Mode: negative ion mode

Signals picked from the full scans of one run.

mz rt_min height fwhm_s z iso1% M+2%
134.990 2.52 8.5e0 7 - - -
132.871 2.52 7.1e0 3 - - -
101.943 2.52 5.1e0 5 - - -
432.995 2.54 1.1e1 3 - - -
115.919 2.54 6.1e0 5 - - -
206.981 2.55 1.1e1 3 - - -
113.020 2.55 5.8e0 4 - - -
176.036 2.57 2.9e1 3 - - -
461.953 2.57 2.6e1 4 - - -
965.939 2.58 3.0e1 2 - - -
910.045 2.58 1.5e1 2 - - -
561.964 2.58 1.2e1 4 - - -
509.035 2.58 1.0e1 3 - - -
475.999 2.59 2.9e1 4 - - -
531.953 2.59 9.1e0 4 - - -
506.940 2.60 2.9e1 5 - - -
501.979 2.60 1.9e1 3 - - -
227.029 2.60 1.3e1 3 - - -
621.881 2.60 1.1e1 4 - - -
186.871 2.60 7.1e0 5 - - -
152.894 2.60 2.9e1 4 - - -
425.889 2.61 6.1e0 4 - - -
103.923 2.64 9.1e0 4 - - -
114.055 2.66 2.2e1 4 - - -
115.922 2.66 6.1e0 2 - - -
588.046 2.67 2.9e1 3 - - -
370.005 2.67 2.6e1 3 - - -
501.168 2.68 1.6e1 3 - - -
109.028 2.68 8.7e0 5 - - -
145.930 2.69 4.1e0 7 - - -
363.056 2.70 6.1e0 5 - - -
115.919 2.71 7.1e0 3 - - -
218.104 2.71 2.8e1 3 - - -
101.940 2.71 5.1e0 2 - - -
611.149 2.72 2.0e1 3 - - -
152.902 2.73 1.2e1 5 - - -
134.987 2.73 9.1e0 5 - - -
159.886 2.74 4.1e0 5 - - -
729.196 2.74 3.0e0 3 - - -
168.967 2.74 2.0e0 3 - - -
